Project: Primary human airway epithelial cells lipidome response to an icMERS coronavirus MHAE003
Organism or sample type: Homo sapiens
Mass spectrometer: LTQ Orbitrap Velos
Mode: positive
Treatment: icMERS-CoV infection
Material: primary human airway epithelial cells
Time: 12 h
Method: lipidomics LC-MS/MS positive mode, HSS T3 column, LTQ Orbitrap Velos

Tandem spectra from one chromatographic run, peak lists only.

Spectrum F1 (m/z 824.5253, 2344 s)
strong (>30%): 184.2121 765.8379 806.7452 807.8391
medium (5-30%): 641.7706 701.7715 761.7177 764.9689 781.8765 792.8225

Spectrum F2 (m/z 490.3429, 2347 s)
strong (>30%): 473.5665
medium (5-30%): 167.1773 355.7902 399.4334 426.6619 430.4335 432.6746 445.5345 455.0905 486.3668

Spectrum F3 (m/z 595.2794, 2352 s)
strong (>30%): 239.2832 578.4281
medium (5-30%): 322.1068 576.7475 577.7792
weak (<5%): 323.0481 539.5035 550.0584

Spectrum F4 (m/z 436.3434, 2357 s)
strong (>30%): 391.4567 418.6542
medium (5-30%): 376.6615 378.6926
weak (<5%): 149.1711 167.1790 324.7224 377.6660 380.4628 408.7590

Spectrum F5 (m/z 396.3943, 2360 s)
strong (>30%): 379.4387
medium (5-30%): 112.0945 130.0561 137.1806 151.8643 333.3320 335.8171 351.2509 365.8410 377.8126

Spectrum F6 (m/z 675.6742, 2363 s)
strong (>30%): 184.0730
medium (5-30%): 111.1157 185.0766 190.0296 303.3112 338.3412 627.6772 664.3345
weak (<5%): 120.8831 171.8005

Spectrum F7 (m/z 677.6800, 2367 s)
strong (>30%): 553.6201 659.7101 666.3340
medium (5-30%): 184.2135 341.1780 342.0506 603.5693 617.6896 619.8030 660.6823

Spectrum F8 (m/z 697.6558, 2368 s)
strong (>30%): 599.8182 679.8488
medium (5-30%): 360.3873 577.8990 600.8201 637.5570 638.7515 639.6520 680.7416 687.0900

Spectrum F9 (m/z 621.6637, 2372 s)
strong (>30%): 497.5208 561.6198 603.6367
medium (5-30%): 547.5795 562.8669 563.7134 565.5668 604.6330 612.7640 613.5143

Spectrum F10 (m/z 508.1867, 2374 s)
strong (>30%): 237.0787
medium (5-30%): 140.1430
weak (<5%): 311.0972

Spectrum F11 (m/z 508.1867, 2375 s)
strong (>30%): 459.2693
medium (5-30%): 237.1565
weak (<5%): 311.2105 460.1223 489.5924 491.5234

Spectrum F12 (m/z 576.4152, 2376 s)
strong (>30%): 531.5743 557.6288 558.7039 559.7057
medium (5-30%): 488.8174 491.2805 513.6201 515.6953 516.6104 517.7698

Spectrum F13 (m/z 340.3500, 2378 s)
strong (>30%): 304.4872 322.4936 323.4938
medium (5-30%): 269.4033 305.5064
weak (<5%): 227.3383 241.4046 255.4233 303.4998 321.5861

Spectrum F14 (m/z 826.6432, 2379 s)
strong (>30%): 184.0727 284.3304 641.5114
medium (5-30%): 207.9977 286.9915 312.2894 338.3396 482.2963 586.2565 774.5550

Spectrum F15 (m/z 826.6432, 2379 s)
strong (>30%): 489.4247 641.8098
medium (5-30%): 377.3777 433.3923 739.8699 767.8354 808.7247 809.7288 826.6447
weak (<5%): 643.6754

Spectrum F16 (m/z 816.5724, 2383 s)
strong (>30%): 782.7731 798.7917
medium (5-30%): 184.1566 631.7372 662.6205 702.7783 780.8745 799.7330
weak (<5%): 675.8560 755.3954

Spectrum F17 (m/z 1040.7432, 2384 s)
strong (>30%): 227.2238 255.2612
medium (5-30%): 1023.9739
weak (<5%): 256.0582 271.2645 299.3397 359.3245 387.4677 531.5648 559.5170

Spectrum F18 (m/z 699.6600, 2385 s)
strong (>30%): 184.0757 587.7139 601.7763 614.7164 640.9263 641.7532 681.5800 682.4976 691.1411
medium (5-30%): 683.3647

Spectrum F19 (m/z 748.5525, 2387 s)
strong (>30%): 227.2827 731.7439
medium (5-30%): 228.0206 730.8341
weak (<5%): 184.1374

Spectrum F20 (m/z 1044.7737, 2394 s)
strong (>30%): 227.2528 255.3009
medium (5-30%): 256.2136 1028.0145
weak (<5%): 271.0583 299.3727 359.4233 1026.8995

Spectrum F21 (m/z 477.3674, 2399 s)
strong (>30%): 403.4121 417.4909 421.4998 445.5330 458.7144 460.5145
medium (5-30%): 193.1811 413.6977 418.7586 419.6748

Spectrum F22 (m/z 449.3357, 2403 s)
strong (>30%): 109.1195 193.2307 375.0903 389.4207 391.4727 432.4087 433.3065
medium (5-30%): 151.1627 165.1964 179.2306

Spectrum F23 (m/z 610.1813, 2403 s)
strong (>30%): 355.0688
medium (5-30%): 149.0444 221.0836 239.0942 281.0504 285.0088 299.0609 400.9837 415.0354 418.9941

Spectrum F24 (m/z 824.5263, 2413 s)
strong (>30%): 765.7286 806.7557
medium (5-30%): 184.1709 639.8413 641.8818 737.7316 739.7358 764.4979 766.6984 807.8258

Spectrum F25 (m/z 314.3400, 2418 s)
strong (>30%): 314.3413
medium (5-30%): 296.3308

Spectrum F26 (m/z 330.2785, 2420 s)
strong (>30%): 209.2469 270.6987 273.3405 288.3100 307.9371 313.3568
medium (5-30%): 245.2986 254.1141 284.1685 292.2061

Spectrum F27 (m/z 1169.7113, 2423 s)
strong (>30%): 565.6248 821.8403 879.0546 888.5332 897.9541 909.8368 1022.0822 1082.8956 1085.0986 1135.1390

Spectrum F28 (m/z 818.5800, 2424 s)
strong (>30%): 800.8032
medium (5-30%): 184.0905 633.8192 704.6646 716.6577 784.8273
weak (<5%): 536.4296 759.7255 782.8445 801.7441

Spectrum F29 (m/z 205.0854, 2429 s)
strong (>30%): 135.1628 149.1719 149.8065
medium (5-30%): 121.0394 123.0158 147.0993 163.1818 163.8806
weak (<5%): 161.9461

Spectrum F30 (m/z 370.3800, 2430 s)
strong (>30%): 329.1706 352.4113 353.3795
medium (5-30%): 195.0755 227.2253 268.7969 295.2463 311.2725 341.6997
weak (<5%): 355.1757

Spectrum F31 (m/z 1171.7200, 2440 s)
strong (>30%): 308.0755 723.7960 727.6877 792.2639 880.8951 924.3047 1017.8026 1086.6616 1097.7296 1154.2317

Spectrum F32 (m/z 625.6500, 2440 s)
strong (>30%): 315.3732 567.6418 569.5317 607.4304 608.5158
medium (5-30%): 341.4006 513.5028 543.6014 565.5365 614.6168

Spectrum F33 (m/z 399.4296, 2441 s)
strong (>30%): 255.3124 299.3642
medium (5-30%): 199.2533 231.2786
weak (<5%): 232.0258 259.3214 357.6563 369.6862

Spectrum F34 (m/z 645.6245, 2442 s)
strong (>30%): 491.3886 533.3871 542.4532 598.5107
medium (5-30%): 123.1168 378.2635 430.3253 476.4061 532.3860 630.4819

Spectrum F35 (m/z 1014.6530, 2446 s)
strong (>30%): 528.6754 852.9420
medium (5-30%): 510.6673 690.6758 852.3119 996.9543
weak (<5%): 492.8004 691.4274 988.7611 997.9434

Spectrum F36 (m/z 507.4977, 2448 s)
strong (>30%): 471.6548 499.1444
medium (5-30%): 256.1743 363.2257 433.5197 461.6696 475.5785 490.5481 498.2989
weak (<5%): 472.5728

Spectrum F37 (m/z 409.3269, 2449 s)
strong (>30%): 109.1324 123.1565 151.1867 293.3032 349.3575
medium (5-30%): 191.2366 193.2431 335.6558 350.7805 364.6580

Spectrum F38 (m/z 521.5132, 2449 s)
strong (>30%): 503.5905 504.5509
medium (5-30%): 135.1010 191.2442 209.2500 265.3240 285.3142 385.4631 463.4680 465.7077

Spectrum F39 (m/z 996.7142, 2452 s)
strong (>30%): 227.2195 255.2273
medium (5-30%): 979.9240
weak (<5%): 227.9074 255.9659 359.3870 487.4744 510.7047 515.6108 559.4937

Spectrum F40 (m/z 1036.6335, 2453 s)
strong (>30%): 874.8719
medium (5-30%): 875.8922

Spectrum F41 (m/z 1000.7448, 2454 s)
strong (>30%): 227.2296 255.2950
medium (5-30%): 227.8309 299.3152 387.4067 983.8391
weak (<5%): 256.2839 271.3411 359.4130

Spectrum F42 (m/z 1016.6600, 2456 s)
strong (>30%): 528.7290 529.6998 530.7877 692.7017 854.9020 998.9371
medium (5-30%): 511.8842 691.7789 854.0485 931.9570

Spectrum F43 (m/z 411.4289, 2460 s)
strong (>30%): 127.1664 217.2414 299.2127 353.4282 392.9194
medium (5-30%): 165.1286 310.2168 319.3943 367.6635 368.8013

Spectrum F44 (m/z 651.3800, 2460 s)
strong (>30%): 483.1921 539.2540
medium (5-30%): 184.0729 185.0766 511.2233 595.3167
weak (<5%): 389.1505 427.1291 455.1611

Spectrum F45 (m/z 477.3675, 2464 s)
strong (>30%): 445.4676 458.6697 460.4124
medium (5-30%): 195.2210 401.2883 403.4340 416.6866 418.4094 421.3907 435.6504

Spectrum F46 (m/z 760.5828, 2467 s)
strong (>30%): 184.0798
medium (5-30%): 281.0825 504.4057 505.3574 575.7528 619.6772 742.8079
weak (<5%): 282.1652 522.5248 743.8099

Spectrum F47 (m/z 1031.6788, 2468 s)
strong (>30%): 629.1947 873.0564 887.2112 912.7882 968.7345 970.8159 972.0620 983.5183 1013.9481 1014.8242

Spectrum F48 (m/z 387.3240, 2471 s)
strong (>30%): 201.2263
medium (5-30%): 173.1668 219.1992
weak (<5%): 331.1989 368.9122

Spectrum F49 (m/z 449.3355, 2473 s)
strong (>30%): 165.2041 183.2319
medium (5-30%): 135.1764 137.1407 151.1842 347.6628 393.4658 403.7085 430.7444 432.6653

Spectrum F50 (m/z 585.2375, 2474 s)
strong (>30%): 568.3214
medium (5-30%): 211.2393 340.1378 566.9995

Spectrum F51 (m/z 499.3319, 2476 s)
strong (>30%): 443.2696
medium (5-30%): 387.2072 499.3323

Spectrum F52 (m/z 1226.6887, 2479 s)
strong (>30%): 625.7116 909.8867 1141.9011
medium (5-30%): 281.3446 636.5956 878.7715 936.5085 1166.8853 1192.2845 1209.0508

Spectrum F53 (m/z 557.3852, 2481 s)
strong (>30%): 539.6562
medium (5-30%): 371.4031 493.5600 497.5806 499.5183 500.5864 501.5462 538.7303 540.6121 549.1839

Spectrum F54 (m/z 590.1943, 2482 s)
strong (>30%): 571.7134 572.6416 573.5433
medium (5-30%): 529.8035 530.5678 531.8149 532.5634 533.7482 545.5485
weak (<5%): 516.5932

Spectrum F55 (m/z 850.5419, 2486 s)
strong (>30%): 453.5457 455.5315 548.7679 549.7728 665.7425 763.7679 791.7897 792.9210 832.8271
medium (5-30%): 287.1682

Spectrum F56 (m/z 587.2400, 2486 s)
strong (>30%): 570.2276
medium (5-30%): 211.2332 342.1264 529.6791 568.9164
weak (<5%): 341.2663 526.7308 527.6070 543.6375 570.9072

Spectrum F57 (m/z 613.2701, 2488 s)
strong (>30%): 146.9813 356.0689 357.0666 358.0672 488.4422 489.4465
medium (5-30%): 149.0442 286.0066 287.0067 355.0688

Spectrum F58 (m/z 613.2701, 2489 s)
strong (>30%): 356.2614 357.2809 358.2133 488.6504 489.6763 595.7354
medium (5-30%): 355.2802 555.5616 594.7421 596.5461

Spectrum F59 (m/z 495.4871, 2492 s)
strong (>30%): 439.4034
medium (5-30%): 435.4817 436.4986 438.6704 440.4296 449.6792 463.6958 467.6625 479.5544 480.6634

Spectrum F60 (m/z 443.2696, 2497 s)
strong (>30%): 387.3568
medium (5-30%): 387.9649
weak (<5%): 331.3502

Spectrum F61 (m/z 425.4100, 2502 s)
strong (>30%): 407.4891 408.4495
medium (5-30%): 141.0687 341.3542 351.3856 366.3489 369.4088 379.6678
weak (<5%): 368.7720 382.7265

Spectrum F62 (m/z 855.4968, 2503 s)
strong (>30%): 283.1254 573.7007 595.6707
medium (5-30%): 613.7529 670.7988 770.9043 837.9919
weak (<5%): 601.3848 782.2466 796.9161

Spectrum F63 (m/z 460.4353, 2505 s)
strong (>30%): 131.0682
medium (5-30%): 113.0613 131.8446 339.4170 362.4447 404.3411 415.4916 441.7268 442.5256 443.4728

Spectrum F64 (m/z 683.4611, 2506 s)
strong (>30%): 500.4429 624.4332
medium (5-30%): 146.9812 314.3381 370.4022
weak (<5%): 155.0098 176.1781 359.9252 392.9443 478.4597

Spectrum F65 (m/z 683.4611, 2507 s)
strong (>30%): 624.6418
medium (5-30%): 623.7141 665.7055
weak (<5%): 449.4116 625.6325 664.9768 666.4815

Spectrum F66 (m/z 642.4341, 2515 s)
strong (>30%): 501.4932 519.5031 625.5759
medium (5-30%): 413.4910 624.6415
weak (<5%): 520.4824 607.6904

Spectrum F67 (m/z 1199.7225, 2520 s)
strong (>30%): 519.4815 851.8557 865.6665 871.8269 893.8199 942.7654 1004.0573 1021.9323 1115.1061 1182.0430

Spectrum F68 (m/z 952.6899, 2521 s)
strong (>30%): 935.9637
medium (5-30%): 228.2308 487.5300 515.5188 531.5952 559.6780 681.6305 790.7638 867.8342 935.2295

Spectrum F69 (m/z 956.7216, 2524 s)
strong (>30%): 256.2104 359.4023 387.4658 939.0253 940.0396
medium (5-30%): 315.3146 713.7732 836.9664 871.8618 938.3546

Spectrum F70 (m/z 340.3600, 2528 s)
strong (>30%): 110.1290 113.1370 149.1849 151.1897 211.0700 254.1664 285.2884 286.1552 310.8303 311.6684

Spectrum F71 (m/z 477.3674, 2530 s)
strong (>30%): 419.5052 421.4922 458.6579 460.4598
medium (5-30%): 337.3973 403.4661 417.4046 435.5149 447.1122 468.8475

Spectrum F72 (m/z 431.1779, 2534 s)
strong (>30%): 375.3629
medium (5-30%): 118.1486
weak (<5%): 319.2376 321.0537 343.1926 416.3633 417.4156

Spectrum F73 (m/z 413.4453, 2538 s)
strong (>30%): 301.1404
medium (5-30%): 95.0856 207.9159 245.1540 258.1314 310.3088 353.9674 366.3727 387.3839 397.9461

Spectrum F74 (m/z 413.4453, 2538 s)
strong (>30%): 245.2870 269.2258 301.2886 314.7592 354.7244 355.4104 368.7079 394.6779
medium (5-30%): 129.1673 371.3351

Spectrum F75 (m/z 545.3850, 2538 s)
strong (>30%): 487.5242 499.5531 500.5609 526.6670 527.5997
medium (5-30%): 460.5123 485.5319 488.4855 489.4144 528.6229

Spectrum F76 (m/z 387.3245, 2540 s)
strong (>30%): 201.1904
medium (5-30%): 173.1534 219.1875 243.2715
weak (<5%): 217.1532 331.3270 370.4551

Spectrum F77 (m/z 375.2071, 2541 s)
strong (>30%): 319.1449 375.2072
medium (5-30%): 263.0825

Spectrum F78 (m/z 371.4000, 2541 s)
strong (>30%): 195.0355 285.0087 355.0687 371.4048
medium (5-30%): 116.9677 268.9501 310.9956 329.0067
weak (<5%): 301.3285 343.3731

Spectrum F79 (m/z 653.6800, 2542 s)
strong (>30%): 329.4020 398.9696 590.7714 595.7632 597.6495 621.8874 635.6813 636.6744
medium (5-30%): 339.3874 420.8499

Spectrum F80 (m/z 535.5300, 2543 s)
strong (>30%): 479.4713 503.3097 519.3671
medium (5-30%): 281.2300 475.7238 490.5859 499.7726 518.6918
weak (<5%): 419.5132 527.5103

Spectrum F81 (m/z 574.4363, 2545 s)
strong (>30%): 487.5051 556.6899
medium (5-30%): 320.3820 321.3347 462.6641 489.4425 514.6605 530.6579 555.7894 557.6453

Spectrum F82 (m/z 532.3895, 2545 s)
strong (>30%): 375.2069 431.2696 487.3317

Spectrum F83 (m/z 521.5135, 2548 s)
strong (>30%): 503.6006 504.6160
medium (5-30%): 209.1539 461.5647
weak (<5%): 195.2428 228.2543 391.6797 457.7173 475.6854 489.5896

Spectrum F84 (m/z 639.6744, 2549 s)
strong (>30%): 583.5305 621.6910 622.5377
medium (5-30%): 339.3543 509.5208 527.3237 579.6369 581.4929 594.7532 607.5712

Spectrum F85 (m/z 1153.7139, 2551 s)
strong (>30%): 658.8175 799.7133 1013.9072 1092.9933 1094.0634 1133.9253 1135.8658
medium (5-30%): 790.8184 793.8796 1102.9817

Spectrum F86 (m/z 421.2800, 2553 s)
strong (>30%): 308.2610 309.3228 350.3328 403.4661
medium (5-30%): 276.2749 277.2270 321.1880 351.3276 402.4800 404.3888

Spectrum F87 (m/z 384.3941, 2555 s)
strong (>30%): 103.1409 175.2017 254.2834 308.3227 348.3403 366.6590
medium (5-30%): 228.7863 237.8911 271.7463 274.8089

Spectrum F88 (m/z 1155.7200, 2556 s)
strong (>30%): 714.8043 854.9183 999.3046 1019.5586 1051.1219 1070.7014 1081.9674 1094.3905 1098.0619 1119.9930

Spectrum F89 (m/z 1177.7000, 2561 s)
strong (>30%): 885.6087 886.6115
medium (5-30%): 884.6067 1133.7174 1177.7061
weak (<5%): 723.5504 724.5572 1159.6970

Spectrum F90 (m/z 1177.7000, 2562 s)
strong (>30%): 885.9473 886.8702
medium (5-30%): 884.9098 1160.0255
weak (<5%): 887.6072 1134.0559

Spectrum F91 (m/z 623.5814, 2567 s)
strong (>30%): 547.7351 567.5645
medium (5-30%): 228.2803 287.1550 511.5688 605.7594 606.7551
weak (<5%): 396.6918 563.6962 578.8534

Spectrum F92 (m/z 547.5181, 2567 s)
strong (>30%): 210.2358 530.7031
medium (5-30%): 210.8499 529.7421
weak (<5%): 227.9983 512.7032

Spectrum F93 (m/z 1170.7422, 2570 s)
strong (>30%): 792.6503 1060.8708 1069.0731 1153.2158 1154.0914
medium (5-30%): 814.5394 844.3105 945.8969 1012.8234 1066.0521

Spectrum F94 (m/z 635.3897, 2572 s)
strong (>30%): 401.1865 457.2488 579.3220
medium (5-30%): 345.1244 429.2178 523.2598 635.3845
weak (<5%): 161.0957 373.1558 513.3121

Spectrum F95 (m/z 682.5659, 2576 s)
strong (>30%): 502.6629 520.6863
medium (5-30%): 490.7328 503.3110 504.7229
weak (<5%): 637.6085

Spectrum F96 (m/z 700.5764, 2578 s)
strong (>30%): 184.1452 682.8075
medium (5-30%): 184.7908 520.7455 538.7491 683.8813
weak (<5%): 558.7997 559.8022 642.7458

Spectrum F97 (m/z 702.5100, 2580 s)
strong (>30%): 184.1798
medium (5-30%): 364.4254 590.6704 684.7046 685.8087
weak (<5%): 185.1909 522.7934

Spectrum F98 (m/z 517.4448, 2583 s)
strong (>30%): 405.4941
medium (5-30%): 406.1701 502.6005

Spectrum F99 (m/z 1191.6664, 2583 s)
strong (>30%): 261.0275 279.0381
medium (5-30%): 158.9960 170.9960 201.0065 380.2460 542.2990 900.5798
weak (<5%): 185.0117 219.0168

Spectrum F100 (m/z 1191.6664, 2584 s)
strong (>30%): 900.8683
medium (5-30%): 542.4489 780.8021 882.7712 1173.9897
weak (<5%): 380.3670 662.5505 762.7238 901.8375 988.9318
